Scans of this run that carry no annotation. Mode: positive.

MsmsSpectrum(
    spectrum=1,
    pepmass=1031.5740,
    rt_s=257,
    mass=[517.333, 517.301, 516.325, 499.312, 499.288, 498.385, 498.307, 482.306, 481.304, 481.157, 480.381, 480.300, 480.107, 462.292],
    height=[80, 83, 344, 128, 124, 101, 364, 95, 297, 46, 218, 999, 56, 117]
)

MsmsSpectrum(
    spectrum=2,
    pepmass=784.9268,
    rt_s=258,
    mass=[539.312, 539.254, 539.218, 538.332, 538.263, 516.337, 499.267, 498.293, 498.227, 481.307, 481.241, 480.396, 480.319, 480.273],
    height=[166, 142, 141, 415, 515, 145, 172, 269, 223, 221, 212, 249, 550, 999]
)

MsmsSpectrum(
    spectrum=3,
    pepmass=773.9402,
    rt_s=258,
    mass=[517.297, 516.297, 499.289, 498.284, 483.276, 482.276, 481.277, 480.273, 480.164, 463.269, 462.261, 355.260, 337.249, 126.022],
    height=[21, 72, 72, 252, 26, 94, 260, 999, 31, 62, 220, 31, 26, 73]
)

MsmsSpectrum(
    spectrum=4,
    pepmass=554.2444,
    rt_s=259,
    mass=[554.251, 537.240, 536.247, 518.217, 512.294, 500.221, 314.164, 225.171, 161.127, 159.094, 148.110, 148.044, 130.088, 125.994],
    height=[999, 140, 512, 340, 52, 75, 58, 52, 77, 63, 52, 61, 79, 68]
)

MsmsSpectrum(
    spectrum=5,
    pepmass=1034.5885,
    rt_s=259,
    mass=[516.299, 516.251, 499.289, 499.253, 498.269, 482.276, 482.224, 481.273, 481.103, 480.274, 480.103, 463.261, 462.259, 126.021],
    height=[57, 55, 61, 74, 218, 110, 100, 330, 49, 999, 95, 74, 195, 73]
)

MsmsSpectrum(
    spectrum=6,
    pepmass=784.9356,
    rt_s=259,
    mass=[540.253, 539.251, 538.362, 538.311, 538.261, 517.280, 516.266, 498.248, 482.255, 481.241, 480.399, 480.256, 462.240, 462.201],
    height=[160, 324, 134, 445, 690, 121, 133, 402, 143, 324, 145, 999, 192, 233]
)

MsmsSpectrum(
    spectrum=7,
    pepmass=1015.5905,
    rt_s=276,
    mass=[517.310, 516.303, 500.297, 499.293, 498.293, 482.278, 481.285, 480.282, 464.270, 463.276, 463.222, 462.266, 337.257, 187.143],
    height=[64, 321, 160, 169, 845, 137, 305, 546, 89, 364, 86, 999, 106, 62]
)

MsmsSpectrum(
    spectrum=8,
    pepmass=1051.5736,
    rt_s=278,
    mass=[1033.599, 1032.595, 1031.589, 538.276, 534.331, 533.329, 516.302, 498.285, 481.278, 480.278, 464.276, 463.265, 462.266, 337.252],
    height=[274, 666, 865, 519, 166, 492, 664, 469, 214, 493, 162, 210, 999, 165]
)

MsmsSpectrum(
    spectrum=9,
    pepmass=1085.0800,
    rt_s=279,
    mass=[1070.533, 1069.540, 1053.562, 1033.617, 1032.584, 1031.575, 533.329, 498.273, 481.279, 480.281, 480.230, 463.261, 462.265, 337.250],
    height=[97, 159, 161, 84, 83, 123, 170, 89, 142, 256, 116, 169, 999, 233]
)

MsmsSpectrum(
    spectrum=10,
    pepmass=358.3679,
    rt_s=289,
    mass=[358.366, 249.779, 203.214, 202.214, 201.187, 200.170, 184.204, 117.071, 95.086, 84.088],
    height=[999, 46, 46, 563, 56, 42, 345, 65, 59, 44]
)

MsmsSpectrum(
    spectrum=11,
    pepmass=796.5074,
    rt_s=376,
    mass=[518.308, 517.307, 516.311, 516.243, 458.234, 457.240, 337.270, 325.170, 259.101, 242.156, 183.135, 129.105, 110.072, 104.107],
    height=[119, 290, 999, 138, 198, 353, 97, 68, 67, 66, 73, 79, 91, 570]
)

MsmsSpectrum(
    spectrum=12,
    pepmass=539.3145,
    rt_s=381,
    mass=[484.257, 483.248, 359.257, 338.270, 337.274, 337.218, 240.100, 184.074, 164.993, 153.129, 151.110, 146.982, 104.108, 86.098],
    height=[60, 999, 83, 21, 455, 33, 86, 91, 28, 24, 20, 775, 81, 106]
)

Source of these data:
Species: Mus musculus
MS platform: maXis
Preparation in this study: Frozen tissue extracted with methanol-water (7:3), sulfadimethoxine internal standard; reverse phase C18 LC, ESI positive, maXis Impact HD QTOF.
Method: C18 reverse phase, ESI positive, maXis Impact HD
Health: healthy
Background: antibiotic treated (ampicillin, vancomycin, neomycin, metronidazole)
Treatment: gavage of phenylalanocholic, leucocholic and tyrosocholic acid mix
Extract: methanol-water (7:3)
Material: jejunum
Dataset: Antibiotic Mice All Tissue
Accession: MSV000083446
